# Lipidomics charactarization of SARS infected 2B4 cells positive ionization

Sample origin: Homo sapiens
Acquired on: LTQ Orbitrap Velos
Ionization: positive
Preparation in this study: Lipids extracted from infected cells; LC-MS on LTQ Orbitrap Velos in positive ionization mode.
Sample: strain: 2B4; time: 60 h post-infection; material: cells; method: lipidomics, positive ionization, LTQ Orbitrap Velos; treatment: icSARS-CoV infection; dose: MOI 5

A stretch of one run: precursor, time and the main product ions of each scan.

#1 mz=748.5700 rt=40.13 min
strong (>30%): 184.0308
medium (5-30%): 185.0321 186.0363 359.2552 364.2430 390.2795 730.5836
weak (<5%): 385.2715 388.2660

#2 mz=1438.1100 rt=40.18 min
strong (>30%): 690.5975 691.5942 692.6058 746.6820 747.6361 748.6256
medium (5-30%): 704.6926 705.6288 706.6755 717.7006 718.6127 720.6403 721.7427 732.5966 733.5718 760.6539 761.7005 762.6661 930.7620 931.7111 1379.2063
weak (<5%): 716.6652 722.6671 874.7695 875.7551 915.7671 916.7614 929.7961

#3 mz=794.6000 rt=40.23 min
strong (>30%): 183.9995 653.5677
medium (5-30%): 184.9907 185.9984 652.5859 735.5036
weak (<5%): 611.6396 651.6083

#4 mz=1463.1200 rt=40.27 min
strong (>30%): 690.5779 716.6022 717.6119 746.5885 747.6099 772.6060 773.6270
medium (5-30%): 691.5854 704.6111 705.5870 730.6593 731.6035 758.5948 760.5947 761.6461 929.6299 930.7297 941.6255 956.7705 1404.2045
weak (<5%): 720.6843 743.6644 759.5955 786.6803 787.6606 873.7133 899.8646 900.7223

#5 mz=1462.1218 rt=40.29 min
strong (>30%): 690.5768 716.5868 746.6057 772.6191
medium (5-30%): 704.5845 730.6290 760.6277 786.6400 929.6672 1403.1951
weak (<5%): 717.2252 742.7167 758.6050 899.6364 955.7062

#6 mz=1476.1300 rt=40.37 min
strong (>30%): 691.5565 692.5499 718.6010 758.5538 759.5964 784.5823 785.6127 786.6139
medium (5-30%): 690.5734 704.6923 705.5374 706.5967 716.6558 717.5701 730.6165 732.6945 746.5944 760.5874 772.6136 773.6655 798.6698 799.7233 800.7748 875.6823 967.6196 968.7444 969.6973 1417.1503

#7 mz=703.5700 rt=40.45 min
strong (>30%): 184.0362
medium (5-30%): 541.5634 685.5983
weak (<5%): 540.5555

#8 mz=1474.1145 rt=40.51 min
strong (>30%): 690.5491 716.6125 758.5751 784.6117
medium (5-30%): 692.6639 704.5559 730.5518 772.6085 782.6360 798.6964 873.6138 941.6581 967.7341 1415.0861
weak (<5%): 691.5168 732.6463 742.6324 756.8247 899.6886

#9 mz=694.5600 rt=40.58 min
strong (>30%): 184.0284 185.0148
medium (5-30%): 186.0157 638.4791
weak (<5%): 637.4753

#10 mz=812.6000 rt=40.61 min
strong (>30%): 184.0026
medium (5-30%): 185.0072 185.9944 627.5670 753.5417
weak (<5%): 671.4995 769.5983

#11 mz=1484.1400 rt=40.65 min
strong (>30%): 692.6010 792.6635
medium (5-30%): 691.6085 706.6558 717.7715 718.6310 766.6423 767.7299 793.7092 794.6608 806.6844 975.8038 1425.2817
weak (<5%): 690.6875 693.6630 716.6963 732.7457 768.7050 782.7270 875.7838

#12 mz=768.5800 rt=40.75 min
strong (>30%): 184.0334 627.5704
medium (5-30%): 185.0086 186.0279 527.3621 585.5139 626.6073 709.5295
weak (<5%): 526.3640 528.3489 625.5684

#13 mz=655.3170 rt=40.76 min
strong (>30%): 281.2200 638.2265
medium (5-30%): 263.1912 339.9747 509.4899 599.3900
weak (<5%): 531.5112 598.4168 636.9641 638.9220

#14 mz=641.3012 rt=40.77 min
strong (>30%): 267.2167 585.4534 624.3073
medium (5-30%): 339.9971 529.4706 570.5059 623.6377
weak (<5%): 571.5531 584.4569

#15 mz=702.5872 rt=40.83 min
strong (>30%): 184.0731 522.5238
medium (5-30%): 256.2631 284.2944
weak (<5%): 92.1088 130.1234 138.0845 140.8135 147.0332 399.2452 493.1508 569.7948 588.7369 665.3583

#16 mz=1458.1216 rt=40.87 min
strong (>30%): 692.5990 766.6199
medium (5-30%): 706.5967 742.7119 767.6383 780.6060 949.6735 1399.1276
weak (<5%): 690.7097 691.6532 716.6469 768.7001 875.6818

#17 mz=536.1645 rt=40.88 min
strong (>30%): 149.0447 281.0508 299.0614 344.9762
medium (5-30%): 167.0553 221.0842 223.0634 239.0948 264.2682 341.0174 359.0280 415.0360
weak (<5%): 91.0574 225.0426 283.0301 326.9651

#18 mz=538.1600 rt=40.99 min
strong (>30%): 149.0447 281.0507 283.0479 299.0614 300.0620 301.0585 346.9732 417.0336
medium (5-30%): 91.0572 150.0436 151.0415 167.0552 169.0518 221.0844 223.0639 225.0573 239.0947 264.2677 282.0509 343.0147 344.9752 345.9762 359.0281 360.0303 361.0258 415.0346 416.0353
weak (<5%): 328.9599

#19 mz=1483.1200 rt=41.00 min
strong (>30%): 716.5921 717.5959 766.6263 767.6125
medium (5-30%): 690.5641 691.6184 730.6118 731.5883 780.6927 781.7048 792.7371 793.6206 949.7352 950.6991 1424.1400
weak (<5%): 692.6066 693.6840 718.6719 768.4061 790.6459 791.6395 899.7545 900.6730

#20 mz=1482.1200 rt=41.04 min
strong (>30%): 716.6149 766.6312
medium (5-30%): 690.5835 692.6588 730.6484 780.6454 792.7223 949.7391 1423.2246
weak (<5%): 790.7246 899.6832

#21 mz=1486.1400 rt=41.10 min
strong (>30%): 692.6139 693.5844 694.5833 718.6167 719.6493 720.6678 766.5953 767.6127 768.6169 792.7008 793.6382 794.6141
medium (5-30%): 706.6554 707.6789 717.6154 732.6638 733.6268 734.6964 780.6497 781.7374 782.6531 806.8344 807.7471 808.6853 876.6152 951.7832 977.7214 1427.2018

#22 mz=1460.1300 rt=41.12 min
strong (>30%): 692.6233 693.6277 694.6178 766.6364 767.6509 768.6503
medium (5-30%): 706.7639 707.6730 716.6699 718.7291 742.6515 744.7261 781.6809 782.7469 950.7485 951.7472 1401.1890
weak (<5%): 708.7258 730.7179 743.6235 756.7450 758.7399 780.7076 875.6960 876.7560 877.7424 949.7504

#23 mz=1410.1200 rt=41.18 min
strong (>30%): 692.5978 718.6213
medium (5-30%): 693.6167 694.6168 706.6627 716.6592 717.6556 732.6503 875.6931 901.7689 1351.0721
weak (<5%): 691.6989 719.6777 731.7241

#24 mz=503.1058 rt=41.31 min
strong (>30%): 149.0447 167.0553 281.0508 299.0614 344.9762
medium (5-30%): 91.0575 221.0841 239.0948 326.9650 341.0175 359.0280 415.0359
weak (<5%): 264.2683 283.0306 324.9854 399.0054

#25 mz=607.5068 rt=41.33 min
strong (>30%): 279.2407 551.3532
medium (5-30%): 495.2948 589.5919
weak (<5%): 261.3149 277.2330 309.2010 552.0619

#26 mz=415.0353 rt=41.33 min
strong (>30%): 119.0854 344.9759 415.0357
medium (5-30%): 91.0574 326.9650
weak (<5%): 399.0038

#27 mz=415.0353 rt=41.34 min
strong (>30%): 119.0451 326.9439
medium (5-30%): 126.9574 132.9860 277.0644 295.0984 344.9409
weak (<5%): 91.0440 247.0893 279.1132 397.2447 399.0700

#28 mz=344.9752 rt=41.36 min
strong (>30%): 313.2480 327.1992
medium (5-30%): 233.0643 288.3387 289.2076 328.1943 329.0796
weak (<5%): 135.1552 149.1136 177.0984 179.1596 217.2011 286.9977 298.3422 299.2488 301.2343 303.2572 309.3299 315.2701 326.1232

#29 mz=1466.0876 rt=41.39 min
strong (>30%): 693.5809 718.6743 719.6226 720.6234 746.6426 747.7220 748.6796 773.6708
medium (5-30%): 692.7192 694.7025 706.8333 732.7120 733.6627 734.7061 749.8004 759.6843 760.7103 761.8496 762.6757 772.6421 774.6237 787.7228 930.6514 1407.0300
weak (<5%): 707.6703 708.5975 745.7653 786.5643

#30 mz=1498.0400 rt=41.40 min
strong (>30%): 732.5865 766.6863 792.7640
medium (5-30%): 706.6796 716.6089 718.6344 720.6130 746.6537 780.7219 782.6655 794.6807 806.7385 808.6444 976.8673 1439.1014
weak (<5%): 690.7404 692.6267 707.5458 781.7024 793.6871 805.6903 820.6401 851.9399 915.6801 949.7861 965.8107 975.8838

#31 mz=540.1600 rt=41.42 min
strong (>30%): 149.0445 151.0412 283.0477 301.0580 303.0556 522.5223
medium (5-30%): 91.0574 150.0432 167.0552 169.0510 256.2625 266.2839 281.0500 282.0509 284.0484 284.2940 285.0437 299.0616 300.0618 302.0585 346.9731 347.9742 348.9701 361.0267 363.0233 417.0350 418.0354 419.0318

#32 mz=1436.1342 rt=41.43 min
strong (>30%): 718.6248
medium (5-30%): 692.6675 717.6494 719.6373 720.7129 732.6604 744.7167 901.7313
weak (<5%): 716.5934 1377.1387

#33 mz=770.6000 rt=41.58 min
strong (>30%): 184.0389 727.5147
medium (5-30%): 185.0100 386.2482 629.5461 647.5567
weak (<5%): 186.0216 505.2530 728.1937

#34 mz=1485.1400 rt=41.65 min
strong (>30%): 692.5702 693.6068 718.6224 719.6154 766.6547 767.6349 768.5989 769.6478 792.6542 793.6615
medium (5-30%): 716.5747 717.6006 732.6407 733.6564 742.6142 743.6227 780.6761 781.6937 950.7782 1426.2140
weak (<5%): 706.6730 707.6221 730.7405 782.6995 783.7134 806.7710 807.7545 949.6719

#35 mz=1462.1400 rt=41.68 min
strong (>30%): 718.5884 719.5820 744.6031
medium (5-30%): 692.5453 693.5908 716.6146 720.5942 732.6130 733.6172 742.5918 743.6199 745.6425 746.5576 758.6364 768.5974 769.6958 770.6389 901.6351 927.6707 1403.0603
weak (<5%): 694.6488 704.6593 717.5954 730.5085 756.5988 757.5951 772.6925 926.7429

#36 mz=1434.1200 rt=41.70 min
strong (>30%): 716.6000 718.6119
medium (5-30%): 692.5941 717.5932 730.6597 732.6530 742.6061 899.7523 901.7961 1375.2024
weak (<5%): 706.7809 744.7357 756.7518

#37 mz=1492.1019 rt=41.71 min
strong (>30%): 718.6315 719.6307 720.7314 732.5996 734.6752 746.6477 760.6892 772.6585 773.6545 774.6398
medium (5-30%): 733.6941 744.7304 745.7943 747.7523 748.7179 758.6977 759.5881 786.6813 787.6682 788.7312 956.8021 1433.2667
weak (<5%): 692.6171 721.7811 761.7316 785.5686 902.9138 929.7324

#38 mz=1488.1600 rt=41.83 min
strong (>30%): 718.6113 719.6287 720.5929 768.6085 769.6276 770.6100
medium (5-30%): 716.6379 732.6836 733.6630 734.7091 742.6222 743.6440 744.6853 745.5914 746.5980 772.5919 782.7473 783.6794 784.6923 902.7437 952.7209 953.7272 1429.2489
weak (<5%): 760.7227 771.5667 795.6749 796.6117 903.6868

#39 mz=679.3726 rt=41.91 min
strong (>30%): 323.2950 662.2669
medium (5-30%): 305.2764 321.9940 623.3857
weak (<5%): 184.0388 567.4085

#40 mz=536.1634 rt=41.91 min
strong (>30%): 149.0446 281.0507 299.0612 344.9759 479.2699
medium (5-30%): 167.0551 221.0840 223.0629 225.0423 239.0946 341.0175 359.0278 403.2393 415.0358 423.2074 480.2733
weak (<5%): 91.0575 283.0304 326.9644 424.2113

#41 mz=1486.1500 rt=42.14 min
strong (>30%): 718.6184 719.6307 768.6293 769.6490
medium (5-30%): 732.6562 733.7139 782.6664 783.7398 901.7939 902.7710 951.7842 952.7091 1428.2015
weak (<5%): 692.5973 693.6372 742.6790 743.6869 744.5974 745.7073 770.6533 794.6805 795.7507

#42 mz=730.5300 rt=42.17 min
strong (>30%): 184.0731 589.5181
medium (5-30%): 266.2840
weak (<5%): 95.0855 121.1010 135.1167 251.2363 265.2520

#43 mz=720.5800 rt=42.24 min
strong (>30%): 184.0130
medium (5-30%): 185.0176 186.0519

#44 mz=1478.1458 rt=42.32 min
strong (>30%): 718.5928 760.5945
medium (5-30%): 732.6204 734.5984 744.6390 774.6443 943.7463
weak (<5%): 748.7178 761.6482 901.7147 1419.2269

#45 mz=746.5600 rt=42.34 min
strong (>30%): 184.0341
medium (5-30%): 184.9930 703.5200
weak (<5%): 186.0392 605.5421

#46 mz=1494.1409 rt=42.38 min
strong (>30%): 734.6265 760.6339
medium (5-30%): 748.6428 774.6710 917.7924 943.7163 1435.1658
weak (<5%): 733.7634 735.5732 761.6216

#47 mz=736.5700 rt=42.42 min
strong (>30%): 184.0730
medium (5-30%): 185.0767 186.0775

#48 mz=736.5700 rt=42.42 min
strong (>30%): 184.0197 185.0119
medium (5-30%): 186.0348 378.2697
weak (<5%): 359.2345 718.6459

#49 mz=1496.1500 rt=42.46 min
strong (>30%): 734.5875 735.6229 736.5975 760.6447 761.6392 762.6271
medium (5-30%): 748.6005 749.6296 750.6523 774.6746 775.6339 776.6362 918.7095 944.7870 1437.1494
weak (<5%): 917.7493 919.8436 945.6967

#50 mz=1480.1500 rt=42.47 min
strong (>30%): 718.6271 719.6169 720.6145 745.6389 760.6226 761.6271 762.6379
medium (5-30%): 732.6877 733.6532 734.5889 735.5792 736.6611 744.6227 746.6288 748.7041 759.7782 774.7350 775.7467 776.6533 943.7090 944.6895 945.7035 1421.2185
weak (<5%): 749.6320 902.7178 903.7562 918.6907 1420.2908

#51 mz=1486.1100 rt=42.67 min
strong (>30%): 718.7474 744.7070 768.7037
medium (5-30%): 452.0926 683.7068 692.6978 732.8326 742.6013 767.7648 782.7430 866.8013 875.8201 925.9049
weak (<5%): 482.4330 570.5956 716.7901 720.5857 783.7951 794.5272 901.4498
